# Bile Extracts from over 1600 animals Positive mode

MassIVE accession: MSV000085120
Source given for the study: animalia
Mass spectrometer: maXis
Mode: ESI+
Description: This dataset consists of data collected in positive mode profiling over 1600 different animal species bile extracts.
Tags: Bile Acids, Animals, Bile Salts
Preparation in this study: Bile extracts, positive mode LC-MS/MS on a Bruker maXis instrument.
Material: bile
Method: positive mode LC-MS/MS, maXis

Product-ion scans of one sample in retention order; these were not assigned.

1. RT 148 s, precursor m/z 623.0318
287.946 (6), 289.942 (6), 290.925 (5), 291.941 (5), 331.952 (11), 333.952 (5), 351.960 (11), 352.940 (4), 353.955 (4), 373.961 (6), 393.970 (22), 395.963 (5), 413.974 (18), 415.970 (15), 455.988 (20), 457.985 (7), 475.995 (27), 477.989 (38), 540.006 (100), 541.008 (12), 558.018 (38), 623.032 (95)

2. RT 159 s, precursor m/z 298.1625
119.088 (4), 130.064 (9), 132.079 (7), 133.065 (21), 134.060 (6), 147.077 (10), 175.075 (9), 192.102 (100), 193.102 (11), 217.086 (10)

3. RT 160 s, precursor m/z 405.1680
122.058 (11), 126.020 (10), 148.075 (100), 149.077 (11), 150.051 (16), 150.091 (11), 164.071 (14), 164.104 (16), 174.091 (52), 175.075 (6), 176.069 (69), 177.076 (8), 188.106 (40), 189.094 (7), 192.097 (21), 193.108 (10), 201.075 (6), 206.115 (80), 207.112 (11), 216.059 (11), 216.102 (95), 217.104 (16), 234.112 (96), 235.114 (19), 301.092 (11), 341.096 (6), 359.124 (22), 360.140 (6)

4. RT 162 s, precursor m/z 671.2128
109.063 (6), 126.019 (43), 137.029 (6), 137.060 (25), 148.002 (31), 165.054 (82), 187.023 (7), 189.091 (42), 190.098 (10), 207.098 (12), 208.104 (13), 233.079 (6), 233.104 (7), 287.061 (6), 290.067 (100), 291.071 (14), 292.061 (13), 312.051 (68), 313.052 (21), 314.055 (6), 314.094 (16), 315.108 (7), 339.101 (7), 358.090 (63), 359.084 (13), 380.066 (6), 394.091 (6), 623.030 (7)

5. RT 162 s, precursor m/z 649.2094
189.089 (100), 190.094 (13), 290.076 (6), 314.109 (12), 315.100 (5)

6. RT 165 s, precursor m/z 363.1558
108.076 (8), 119.083 (8), 136.113 (7), 146.099 (12), 149.095 (11), 150.094 (12), 157.091 (6), 164.062 (7), 164.105 (85), 165.111 (9), 174.094 (12), 176.077 (7), 192.102 (100), 193.106 (16), 198.087 (17), 208.066 (8), 218.083 (8), 219.045 (10), 219.072 (7), 226.089 (10), 241.100 (12), 260.110 (6), 283.116 (8), 287.098 (15), 299.110 (9), 301.133 (7), 319.129 (9), 347.124 (15)

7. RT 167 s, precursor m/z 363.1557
136.107 (6), 138.049 (7), 146.096 (7), 147.079 (6), 150.090 (11), 164.070 (9), 164.107 (79), 182.080 (9), 192.101 (100), 193.101 (10), 198.086 (6), 208.060 (9), 218.076 (6), 226.084 (13), 227.083 (6), 241.097 (16), 268.101 (6), 269.091 (12), 283.100 (8), 284.083 (8), 286.065 (6), 287.088 (11), 287.111 (7), 299.118 (6), 301.086 (6), 301.117 (9), 317.111 (7), 347.124 (19)

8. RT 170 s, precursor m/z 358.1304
107.085 (4), 126.021 (8), 131.081 (4), 135.080 (8), 145.099 (5), 147.079 (12), 149.094 (84), 150.098 (11), 163.075 (6), 163.111 (9), 173.095 (8), 175.073 (23), 187.111 (7), 189.124 (5), 191.054 (5), 191.106 (100), 192.109 (8), 205.122 (24), 233.121 (5), 258.082 (5), 282.080 (8), 300.086 (19)

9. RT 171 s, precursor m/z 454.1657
126.022 (6), 200.112 (6), 206.059 (5), 218.081 (5), 227.118 (18), 228.085 (9), 228.108 (9), 229.107 (5), 253.094 (6), 255.112 (60), 256.100 (30), 257.099 (7), 259.108 (9), 269.133 (12), 287.058 (7), 287.138 (38), 288.132 (20), 289.122 (5), 297.117 (13), 298.122 (6), 329.151 (100), 330.154 (25), 380.124 (20), 381.110 (6), 422.065 (7), 422.101 (13), 422.138 (43), 454.163 (9)

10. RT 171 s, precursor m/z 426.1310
136.073 (7), 164.068 (16), 187.085 (5), 226.074 (5), 227.117 (6), 228.102 (6), 229.094 (5), 238.086 (7), 240.086 (10), 241.096 (20), 255.068 (6), 255.113 (65), 256.098 (100), 257.095 (21), 266.078 (6), 268.079 (9), 283.107 (50), 284.097 (26), 285.100 (4)

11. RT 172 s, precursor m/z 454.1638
186.081 (6), 214.086 (9), 227.118 (27), 228.098 (13), 230.082 (6), 239.116 (5), 241.101 (6), 254.127 (6), 255.111 (97), 256.060 (8), 256.095 (28), 257.107 (5), 269.124 (20), 273.123 (7), 287.136 (37), 288.120 (18), 289.128 (5), 297.100 (10), 297.128 (36), 329.148 (100), 330.151 (27), 380.124 (39), 381.113 (9), 382.123 (5), 422.075 (8), 422.142 (63), 423.132 (12), 454.163 (15)

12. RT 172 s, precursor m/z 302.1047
107.045 (8), 117.060 (8), 121.066 (21), 121.099 (9), 129.068 (7), 135.079 (100), 136.083 (14), 147.083 (9), 149.056 (8), 149.093 (79), 150.097 (14), 151.065 (9), 151.111 (21), 161.098 (9), 162.050 (8), 165.054 (10), 175.065 (8), 175.100 (8), 177.088 (16), 189.056 (11), 191.076 (8), 206.084 (8), 215.105 (10), 219.078 (8), 220.061 (9), 255.090 (7), 258.078 (8), 284.119 (7)

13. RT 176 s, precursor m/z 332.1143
105.067 (15), 107.049 (15), 109.061 (20), 133.098 (20), 135.043 (25), 135.079 (19), 137.057 (44), 137.095 (14), 149.057 (16), 150.090 (30), 151.077 (17), 151.110 (23), 160.074 (15), 161.093 (59), 162.088 (14), 163.041 (17), 178.084 (18), 179.105 (100), 180.103 (17), 186.093 (12), 189.089 (46), 206.080 (38), 207.067 (17), 207.100 (49), 232.062 (14), 260.059 (57), 288.050 (20), 314.100 (15)

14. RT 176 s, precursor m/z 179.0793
104.052 (5), 106.025 (4), 106.063 (51), 107.013 (5), 107.068 (14), 108.057 (7), 134.059 (100), 135.043 (9), 135.064 (18), 162.013 (4), 162.056 (12)

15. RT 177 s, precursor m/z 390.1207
121.062 (11), 126.019 (18), 131.086 (4), 133.099 (4), 143.083 (4), 147.085 (8), 159.078 (54), 160.079 (7), 161.094 (100), 162.096 (11), 163.075 (9), 165.052 (17), 175.074 (9), 175.110 (50), 176.112 (6), 177.125 (8), 179.106 (9), 185.098 (5), 201.089 (13), 203.052 (7), 203.105 (57), 204.115 (6), 205.079 (7), 219.092 (9), 229.087 (7), 272.054 (6), 328.119 (42), 329.123 (6)

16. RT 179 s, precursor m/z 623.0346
125.990 (5), 269.936 (5), 287.947 (5), 289.946 (8), 290.927 (5), 331.954 (12), 333.952 (5), 351.957 (8), 353.953 (5), 393.972 (24), 395.968 (4), 413.978 (14), 415.973 (15), 455.989 (21), 457.982 (8), 475.992 (25), 477.988 (40), 478.988 (6), 540.006 (100), 541.009 (10), 558.017 (33), 623.033 (92)

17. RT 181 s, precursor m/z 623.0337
125.991 (5), 269.941 (4), 287.945 (4), 289.945 (6), 291.935 (4), 331.953 (14), 333.948 (5), 349.964 (4), 351.957 (8), 353.957 (5), 373.966 (5), 393.968 (21), 395.964 (4), 413.976 (15), 415.973 (14), 455.987 (24), 457.983 (7), 475.993 (19), 477.988 (38), 478.990 (4), 540.007 (100), 541.012 (10), 558.020 (35), 623.033 (85)

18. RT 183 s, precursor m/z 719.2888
163.078 (5), 175.109 (5), 177.091 (7), 189.127 (20), 199.111 (6), 207.135 (6), 217.122 (100), 218.124 (16), 235.131 (46), 236.132 (7), 302.103 (42), 303.106 (8), 342.136 (54), 343.136 (11), 344.137 (5), 360.146 (72), 361.149 (12), 362.144 (4)

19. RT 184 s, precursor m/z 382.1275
135.073 (7), 145.105 (8), 148.002 (45), 149.094 (14), 159.119 (8), 162.062 (8), 163.076 (10), 167.070 (5), 171.120 (6), 172.079 (12), 175.073 (17), 175.112 (13), 177.090 (85), 179.071 (33), 180.078 (5), 183.083 (8), 186.095 (8), 186.112 (6), 189.129 (15), 198.088 (8), 199.115 (6), 200.072 (24), 217.123 (100), 218.123 (12), 235.133 (35), 257.117 (8), 336.118 (7), 364.121 (28)

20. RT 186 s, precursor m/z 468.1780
200.107 (4), 214.081 (4), 227.119 (16), 228.103 (15), 255.112 (71), 256.101 (19), 269.126 (20), 273.123 (12), 297.121 (23), 298.128 (7), 301.156 (29), 302.143 (12), 315.129 (9), 343.162 (100), 344.167 (20), 380.125 (27), 381.120 (7), 422.134 (49), 423.135 (11), 468.175 (9)

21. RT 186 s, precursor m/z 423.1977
123.079 (67), 124.084 (9), 129.100 (20), 130.082 (11), 147.110 (10), 171.085 (26), 172.097 (12), 187.078 (100), 189.081 (9), 189.123 (69), 206.152 (26), 210.088 (10), 217.123 (15), 218.122 (11), 227.123 (9), 228.097 (11), 235.081 (91), 237.075 (11), 240.083 (9), 254.155 (38), 255.113 (81), 256.097 (24), 270.153 (9), 283.106 (96), 284.088 (23), 311.189 (12), 318.157 (36), 359.195 (21)

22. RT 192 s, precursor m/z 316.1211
121.097 (5), 135.080 (8), 145.099 (5), 147.080 (7), 148.088 (4), 149.095 (100), 150.097 (10), 160.113 (5), 163.111 (82), 164.115 (12), 165.127 (7), 189.092 (11), 191.105 (8), 298.115 (5), 316.121 (7)

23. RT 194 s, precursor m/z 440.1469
210.093 (4), 227.082 (4), 227.119 (8), 238.087 (5), 240.092 (10), 241.096 (13), 255.112 (100), 256.117 (15), 266.082 (14), 268.082 (18), 269.090 (4), 283.107 (85), 284.109 (17)

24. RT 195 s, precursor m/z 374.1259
135.077 (16), 136.081 (18), 147.077 (33), 148.081 (19), 149.093 (64), 150.085 (17), 159.082 (17), 162.133 (16), 163.111 (29), 164.070 (18), 175.072 (57), 176.064 (19), 185.108 (24), 189.092 (27), 192.067 (31), 192.136 (67), 202.122 (22), 203.079 (18), 205.117 (17), 206.126 (17), 220.132 (81), 221.116 (44), 223.133 (53), 249.116 (26), 300.094 (100), 301.089 (22), 328.116 (28), 356.121 (23)

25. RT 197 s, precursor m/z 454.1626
227.087 (6), 227.120 (9), 238.084 (5), 240.085 (7), 241.095 (8), 255.111 (100), 256.115 (17), 266.080 (15), 268.086 (15), 283.106 (78), 284.110 (14)

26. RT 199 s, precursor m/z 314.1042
105.068 (9), 131.082 (12), 133.061 (14), 133.100 (32), 135.079 (18), 143.083 (9), 145.063 (11), 145.100 (8), 146.067 (10), 147.115 (9), 149.093 (25), 160.110 (8), 161.093 (40), 162.093 (9), 163.073 (8), 163.110 (49), 179.072 (11), 179.100 (13), 185.097 (9), 189.091 (100), 189.149 (9), 190.088 (17), 191.068 (9), 191.095 (14), 232.058 (9), 270.109 (9), 271.053 (10), 298.098 (8)

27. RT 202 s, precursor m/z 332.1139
108.011 (6), 109.065 (7), 123.040 (12), 126.022 (30), 130.076 (6), 131.088 (9), 137.068 (6), 137.093 (28), 143.086 (8), 145.097 (11), 146.063 (5), 147.050 (5), 147.086 (5), 148.083 (8), 149.092 (6), 161.089 (18), 163.105 (11), 165.091 (100), 166.092 (14), 188.111 (8), 189.089 (56), 190.098 (7), 204.100 (7), 207.100 (35), 208.099 (7), 255.115 (5), 273.121 (11), 315.134 (5)

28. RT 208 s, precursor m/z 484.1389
126.023 (33), 162.088 (25), 188.086 (16), 189.104 (24), 190.080 (16), 191.084 (22), 205.096 (24), 206.104 (52), 207.109 (63), 208.029 (20), 217.096 (50), 255.115 (16), 259.098 (14), 268.098 (30), 281.098 (13), 295.109 (27), 296.088 (52), 297.094 (17), 299.098 (100), 300.085 (15), 300.109 (22), 313.115 (14), 323.096 (22), 324.090 (15), 341.110 (17), 403.100 (14), 406.090 (15), 421.103 (18)

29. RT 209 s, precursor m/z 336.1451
105.068 (19), 107.080 (8), 109.058 (8), 119.082 (7), 126.017 (29), 131.080 (8), 133.103 (12), 135.109 (8), 147.116 (100), 148.121 (13), 149.096 (7), 149.121 (10), 165.125 (30), 172.074 (13), 174.098 (8), 175.102 (15), 175.114 (16), 189.082 (15), 190.078 (6), 193.122 (51), 194.097 (7), 194.129 (7), 241.101 (7), 242.082 (8), 243.113 (7), 256.085 (7), 289.103 (8), 318.133 (7)

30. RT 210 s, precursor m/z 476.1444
126.023 (5), 137.057 (5), 147.963 (4), 148.003 (100), 150.001 (9), 241.096 (9), 255.107 (30), 283.103 (12), 295.110 (5), 304.097 (4), 305.088 (78), 306.094 (15), 323.101 (10), 332.128 (5), 412.091 (15), 430.107 (10)

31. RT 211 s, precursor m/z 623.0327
125.990 (5), 287.950 (4), 289.940 (6), 291.938 (4), 331.953 (12), 333.950 (5), 351.960 (9), 352.947 (4), 353.956 (5), 393.969 (24), 395.964 (4), 413.976 (15), 415.974 (13), 455.986 (18), 457.984 (8), 475.994 (23), 477.990 (38), 478.985 (4), 540.005 (100), 541.008 (12), 558.016 (34), 559.016 (4), 623.032 (89)

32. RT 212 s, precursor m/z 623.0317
125.991 (5), 204.973 (4), 269.939 (5), 287.945 (5), 289.943 (7), 290.927 (4), 309.951 (4), 329.960 (6), 331.956 (13), 333.948 (5), 351.958 (11), 352.947 (5), 353.954 (5), 373.963 (5), 393.970 (23), 395.968 (5), 413.976 (16), 415.974 (16), 455.985 (21), 457.981 (8), 475.994 (26), 477.990 (43), 478.987 (4), 540.006 (100), 541.005 (11), 558.018 (39), 559.014 (5), 623.032 (99)

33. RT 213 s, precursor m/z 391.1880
136.074 (14), 150.091 (11), 151.072 (5), 164.071 (34), 169.086 (6), 178.121 (10), 192.137 (64), 193.139 (8), 196.072 (7), 197.080 (81), 198.081 (8), 202.121 (10), 220.132 (100), 221.133 (14), 223.130 (8), 277.036 (31), 327.137 (5), 345.149 (7)

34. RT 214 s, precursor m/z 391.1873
126.017 (9), 136.075 (11), 137.058 (4), 140.072 (6), 150.087 (11), 152.073 (6), 161.058 (6), 164.070 (41), 169.082 (5), 175.108 (5), 178.124 (14), 182.059 (5), 192.137 (82), 193.138 (5), 196.072 (5), 197.078 (70), 198.082 (9), 202.122 (11), 203.107 (5), 220.132 (100), 221.136 (13), 223.134 (14), 231.104 (5), 247.086 (5), 262.080 (4), 277.037 (23), 327.130 (7), 345.148 (7)

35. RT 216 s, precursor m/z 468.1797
199.995 (6), 205.122 (6), 225.077 (7), 227.113 (20), 238.083 (7), 242.086 (7), 242.115 (6), 243.101 (10), 253.134 (7), 255.113 (100), 256.118 (17), 269.123 (14), 280.100 (6), 284.111 (8), 297.077 (9), 297.123 (75), 298.128 (10), 343.160 (10), 368.069 (11), 386.085 (20), 389.225 (7), 404.107 (23), 412.073 (15), 414.103 (10), 422.113 (8), 430.080 (17), 448.094 (13), 450.175 (8)

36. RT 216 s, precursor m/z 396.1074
148.004 (100), 163.100 (9), 165.052 (19), 177.123 (14), 186.093 (24), 189.059 (10), 192.040 (9), 199.124 (17), 200.130 (12), 202.091 (13), 203.105 (13), 205.121 (63), 227.103 (12), 228.103 (11), 230.083 (11), 231.058 (15), 231.104 (60), 248.130 (13), 249.107 (40), 253.083 (10), 267.084 (9), 271.092 (13), 274.140 (15), 350.098 (16), 378.065 (14), 378.104 (42), 379.102 (9), 380.086 (15)

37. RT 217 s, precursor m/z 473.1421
126.021 (23), 199.987 (18), 222.142 (16), 255.110 (15), 296.120 (20), 297.125 (15), 330.203 (19), 352.105 (20), 368.077 (20), 370.120 (72), 371.115 (17), 372.074 (16), 372.100 (15), 386.093 (64), 387.102 (17), 388.126 (100), 389.130 (35), 390.125 (19), 396.094 (36), 397.101 (15), 404.074 (24), 404.105 (45), 405.106 (18), 412.074 (57), 414.107 (25), 430.080 (42), 432.115 (22), 448.084 (23)

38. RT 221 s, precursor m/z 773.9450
337.251 (15), 462.265 (100), 463.269 (30), 464.267 (9), 480.276 (42), 481.280 (13), 498.286 (28), 499.289 (8), 516.297 (10)

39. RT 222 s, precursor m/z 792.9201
337.251 (18), 338.255 (5), 462.265 (100), 463.269 (31), 464.266 (9), 480.276 (34), 481.279 (10), 498.285 (18), 499.289 (5), 500.213 (12), 516.296 (5), 518.224 (5), 554.246 (7)

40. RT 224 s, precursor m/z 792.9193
337.251 (20), 338.253 (5), 462.265 (100), 463.270 (33), 464.266 (10), 480.276 (31), 481.280 (10), 498.287 (15), 499.291 (5), 500.214 (13), 516.295 (4), 518.224 (6), 554.242 (7)

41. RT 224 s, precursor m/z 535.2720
126.020 (7), 199.147 (4), 208.062 (10), 213.161 (4), 227.144 (7), 319.240 (9), 337.250 (36), 338.257 (8), 462.265 (100), 463.271 (33), 464.263 (9), 480.279 (5), 500.214 (36), 501.216 (10), 502.217 (5), 518.224 (22), 519.226 (6)

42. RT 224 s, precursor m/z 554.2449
500.217 (2), 502.216 (1), 518.224 (5), 519.216 (1), 520.161 (1), 536.150 (2), 536.238 (17), 537.152 (1), 537.240 (5), 538.242 (2), 539.209 (1), 554.244 (100)

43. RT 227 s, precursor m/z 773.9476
337.250 (15), 462.266 (100), 463.269 (29), 464.268 (10), 480.276 (44), 481.280 (14), 498.287 (28), 499.291 (9), 516.297 (11)

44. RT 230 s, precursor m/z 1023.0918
337.250 (5), 462.266 (97), 463.271 (30), 464.266 (8), 480.276 (96), 481.281 (29), 482.281 (10), 498.287 (100), 499.291 (27), 500.291 (9), 516.297 (61), 517.301 (17), 518.301 (6), 1013.586 (24), 1014.591 (15), 1015.590 (8)

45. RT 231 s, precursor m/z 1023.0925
337.251 (6), 462.267 (100), 463.269 (27), 464.265 (10), 480.276 (96), 481.281 (26), 482.278 (7), 498.288 (96), 499.290 (30), 500.290 (10), 516.299 (53), 517.302 (15), 518.300 (5), 1013.582 (18), 1014.595 (12), 1015.584 (7)

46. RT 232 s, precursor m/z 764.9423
337.250 (17), 338.250 (4), 462.265 (100), 463.269 (29), 464.267 (9), 480.276 (43), 481.281 (15), 482.281 (5), 498.288 (26), 499.291 (8), 516.298 (8)

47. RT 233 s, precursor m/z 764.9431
337.251 (19), 338.252 (5), 462.266 (100), 463.270 (31), 464.268 (10), 480.278 (43), 481.281 (15), 482.277 (5), 498.287 (22), 499.289 (8), 516.299 (6)

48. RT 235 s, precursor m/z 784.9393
255.111 (4), 337.252 (19), 413.262 (6), 462.267 (100), 463.270 (28), 464.268 (10), 480.273 (36), 481.278 (11), 484.248 (5), 498.290 (20), 499.293 (7), 502.259 (8), 516.294 (7), 520.272 (18), 521.264 (6), 538.281 (88), 539.283 (27), 540.280 (7)

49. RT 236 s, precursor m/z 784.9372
255.113 (9), 337.251 (17), 338.253 (6), 413.262 (6), 462.265 (100), 463.267 (30), 464.264 (11), 480.276 (38), 481.281 (12), 484.245 (5), 498.288 (26), 499.285 (7), 502.257 (9), 516.296 (6), 520.269 (21), 521.272 (7), 538.281 (91), 539.283 (29), 540.283 (9)

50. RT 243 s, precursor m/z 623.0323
125.991 (5), 269.936 (5), 287.950 (4), 289.943 (7), 290.929 (4), 329.957 (5), 331.954 (15), 333.954 (5), 351.961 (10), 353.955 (5), 373.966 (6), 393.972 (22), 395.965 (4), 413.976 (15), 415.973 (14), 455.987 (22), 457.986 (7), 475.994 (24), 477.990 (39), 478.981 (5), 540.006 (100), 541.008 (13), 558.018 (34), 623.032 (94)

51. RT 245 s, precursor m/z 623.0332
269.938 (5), 287.944 (4), 289.944 (7), 290.928 (5), 291.936 (4), 311.946 (4), 331.954 (13), 333.949 (5), 351.961 (9), 353.953 (6), 373.966 (4), 393.970 (24), 413.976 (18), 415.972 (16), 455.988 (21), 457.981 (7), 475.993 (25), 477.990 (39), 478.988 (5), 540.005 (97), 541.010 (13), 558.017 (34), 559.020 (4), 623.032 (100)
